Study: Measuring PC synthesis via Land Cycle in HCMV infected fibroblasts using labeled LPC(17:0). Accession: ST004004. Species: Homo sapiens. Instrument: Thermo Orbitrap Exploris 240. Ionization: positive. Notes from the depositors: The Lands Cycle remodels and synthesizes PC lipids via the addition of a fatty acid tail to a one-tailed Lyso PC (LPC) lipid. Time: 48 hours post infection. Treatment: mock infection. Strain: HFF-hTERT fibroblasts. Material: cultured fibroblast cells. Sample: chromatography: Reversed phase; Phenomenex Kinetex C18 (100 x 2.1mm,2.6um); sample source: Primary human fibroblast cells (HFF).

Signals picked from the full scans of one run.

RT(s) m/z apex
1317 429.240 1.4e5
1317 634.876 1.3e5
1317 692.835 7.0e4
1317 420.885 6.4e4
1317 624.847 5.6e4
1317 447.904 5.6e4
1317 540.890 5.3e4
1317 787.841 4.6e4
1318 226.951 3.3e5
1318 430.914 3.2e5
1318 498.901 1.8e5
1318 702.863 1.7e5
1318 362.926 1.1e5
1318 838.838 1.1e5
1318 608.877 5.1e4
1318 425.174 5.0e4
1318 242.925 5.6e4
1328 790.559 7.3e4
1355 379.014 1.2e5
1355 513.843 1.0e5
1356 209.117 1.2e5
1368 209.117 1.2e5
1372 397.331 6.0e4
1413 214.918 7.9e4
1416 350.892 7.1e4
1417 282.905 6.3e4
1582 209.117 1.8e5
1588 274.274 1.5e5
1589 295.190 4.9e4
1590 484.269 2.9e5
1591 209.117 3.0e5
1592 646.473 5.5e4
1592 221.117 1.0e5
1592 565.353 5.1e4
1593 720.410 9.1e4
1593 587.366 5.8e4
1594 358.201 5.8e5
1594 660.489 1.4e5
1594 309.206 6.0e4
1594 660.353 5.7e4
1595 478.316 3.2e5
1595 277.180 9.0e4
1595 302.305 7.8e4
1595 467.262 7.1e4
1595 725.365 7.0e4
1595 514.395 5.0e4
1596 423.214 2.2e5
1596 483.272 2.0e5
1596 616.463 1.7e5
1596 453.225 8.7e4
1596 704.515 7.7e4
1596 558.421 7.7e4
1596 602.447 5.5e4
1596 760.462 5.1e4
1596 936.566 4.8e4
1596 357.147 4.7e4
1596 418.259 3.4e5
1596 251.164 9.5e4
1596 371.163 6.6e4
1596 448.269 6.5e4
1596 848.514 5.7e4
1596 529.414 5.0e4
1597 479.320 1.2e5
1597 550.352 7.1e4
1597 892.540 5.7e4
1597 385.178 5.0e4
1598 466.259 2.3e5
1598 327.078 6.5e4
1598 223.064 5.8e4
1598 424.363 5.6e4
1598 639.397 5.3e4
1599 471.214 1.3e5
1599 804.488 6.4e4
1600 572.437 1.7e5
1600 528.410 1.6e5
1600 531.272 9.5e4
1600 574.316 8.9e4
1600 595.371 7.5e4
1600 587.456 6.2e4
1600 299.062 6.0e4
1600 543.430 5.5e4
1600 610.410 5.0e4
1600 617.384 4.6e4
1601 526.316 1.9e5
1601 630.478 1.7e5
1601 642.342 1.5e5
1601 484.384 1.4e5
1601 399.251 1.4e5
1601 674.504 1.3e5
1601 440.358 9.1e4
1601 703.403 8.1e4
1601 718.530 7.2e4
1601 258.270 6.9e4
1601 562.410 6.4e4
1601 716.436 5.0e4
1601 996.603 4.9e4
1601 330.337 4.6e4
1601 600.468 8.2e4
1601 396.332 8.1e4
1601 762.457 6.9e4
1601 414.264 6.5e4
1601 551.345 6.1e4
1601 647.297 4.9e4
1601 590.426 4.6e4
1602 586.452 2.1e5
1602 707.355 7.0e4
1602 335.279 6.1e4
1602 499.403 4.8e4
1603 702.399 1.3e5
1603 658.510 7.7e4
1603 952.577 7.2e4
1603 678.478 6.2e4
1603 767.412 6.1e4
1603 575.319 5.4e4
1603 468.389 5.4e4
1603 688.520 4.5e4
1604 542.426 1.7e5
1604 371.101 9.7e4
1604 644.494 7.5e4
1604 512.415 7.4e4
1605 359.205 1.4e5
1605 498.400 1.3e5
1605 425.215 1.3e5
1605 454.374 9.5e4
1605 908.550 7.1e4
1605 688.196 4.7e4
1605 763.460 4.7e4
1605 519.261 8.5e4
1605 504.353 8.1e4
1605 702.535 6.8e4
1605 864.524 6.3e4
1605 329.159 6.2e4
1606 556.442 7.9e4
1606 349.295 6.1e4
1606 671.531 5.3e4
1606 377.196 4.8e4
1607 358.368 1.6e5
1607 570.457 1.4e5
1607 497.279 1.3e5
1607 614.483 1.2e5
1607 403.233 1.1e5
1607 628.499 1.0e5
1607 492.324 8.7e4
1607 410.348 7.1e4
1607 363.172 6.3e4
1607 419.234 5.9e4
1607 490.316 5.5e4
1607 776.472 5.3e4
1607 585.476 5.3e4
1607 429.089 5.0e4
1607 576.417 4.8e4
1607 505.357 4.7e4
1608 475.297 1.9e5
1608 526.431 1.6e5
1608 495.272 4.6e4
1609 500.394 2.4e5
1609 672.525 8.5e4
1609 835.237 5.1e4
1610 430.389 6.5e4
1610 228.232 5.4e4
1610 538.316 6.4e4
1610 716.551 5.1e4
1610 527.435 4.9e4
1611 258.270 1.5e5
1611 355.070 6.2e4
1613 584.473 1.1e5
1613 419.243 7.5e4
1613 422.217 7.0e4
1614 438.379 1.2e5
1614 251.047 1.1e5
1614 482.405 1.0e5
1614 520.363 6.8e4
1614 396.347 5.0e4
1615 404.207 1.3e5
1615 372.347 6.3e4
1615 394.353 5.6e4
1615 540.447 1.2e5
1615 363.157 8.0e4
1616 622.515 1.2e5
1616 282.279 1.1e5
1617 399.366 1.2e5
1617 420.332 5.5e4
1617 812.541 5.4e4
1618 452.394 7.5e4
1619 496.421 8.0e4
1619 210.121 4.9e4
1619 380.352 1.2e5
1619 464.264 6.8e4
1620 313.274 1.6e5
1620 628.194 6.3e4
1621 568.363 7.3e4
1621 331.284 5.0e4
1622 278.245 5.2e5
1622 353.266 2.0e5
1622 511.520 1.5e5
1622 286.301 1.3e5
1622 257.261 7.4e4
1622 700.251 5.8e4
1622 421.348 4.8e4
1623 394.222 4.2e5
1623 539.551 8.1e4
1623 270.279 6.4e4
1623 906.258 5.5e4
1624 398.363 4.3e5
1624 420.345 1.2e5
1624 397.291 5.6e4
1626 502.353 8.7e4
1627 395.226 1.1e5
1627 791.562 5.8e4
1628 505.328 5.1e4
1629 702.213 8.1e4
1629 483.347 1.8e5
1629 427.284 4.8e4
1630 437.273 9.6e4
1630 283.263 5.4e4
1631 567.582 9.6e4
1633 381.298 3.8e5
1633 407.294 4.8e4
1633 436.269 3.1e5
1633 437.324 5.9e4
1634 359.316 1.5e5
1634 363.253 8.9e4
1634 258.270 4.9e4
1635 306.277 5.3e5
1635 341.305 2.3e5
1635 382.301 8.9e4
1635 490.228 7.4e4
1635 469.220 6.2e4
1636 310.310 7.2e4
1637 376.212 3.9e5
1637 790.558 8.9e4
1638 420.219 5.4e4
1638 381.167 1.6e5
1639 776.231 8.8e4
1640 489.415 4.8e4
1640 225.196 4.6e4
1641 427.173 7.3e4
1641 559.476 5.4e4
1641 683.319 4.6e4
1642 400.181 1.2e5
1642 336.326 5.9e4
1642 277.180 5.1e4
1642 761.587 4.7e4
1643 489.225 2.2e5
1644 490.389 1.9e5
1644 451.361 1.7e5
1644 614.535 9.1e4
1645 480.396 4.9e4
1646 436.325 5.4e4
1647 424.217 6.8e4
1647 474.379 5.6e4
1647 450.358 5.9e5
1647 804.546 1.7e5
1647 798.587 9.7e4
1647 425.362 9.0e4
1647 261.148 6.8e4
1647 465.355 5.7e4
1648 377.215 1.3e5
1648 670.598 6.3e4
1648 409.162 5.2e4
1648 258.270 5.1e4
1648 440.302 4.7e4
1649 429.240 2.1e5
1649 530.441 1.4e5
1649 558.473 1.2e5
1649 491.392 8.3e4
1650 279.159 6.0e5
1650 803.542 3.4e5
1650 371.315 2.9e5
1650 464.373 2.6e5
1650 435.322 1.6e5
1650 442.228 1.1e5
1650 397.331 1.1e5
1650 472.436 1.1e5
1650 563.428 6.9e4
1651 312.326 2.8e5
1651 625.236 5.5e4
1652 642.566 8.1e4
1652 425.174 7.5e4
1652 399.178 4.6e5
1652 760.584 9.5e4
1652 402.208 4.6e4
1653 441.225 3.3e5
1653 934.639 1.2e5
1653 850.250 8.8e4
1654 360.324 2.7e5
1654 439.462 1.2e5
1654 535.397 7.2e4
1655 489.313 2.8e5
1655 321.315 1.1e5
1655 546.488 6.6e4
1655 531.445 4.8e4
1655 459.201 4.6e4
1656 433.250 4.8e4
1656 590.433 5.6e4
1659 506.420 6.1e4
1661 366.373 3.2e5
1662 419.316 4.2e5
1663 441.298 2.4e5
1664 520.436 2.0e5
1664 572.488 4.7e4
1666 507.366 2.5e5
1666 369.300 1.6e5
1666 502.410 5.2e5
1666 586.504 2.6e5
1667 341.269 1.2e5
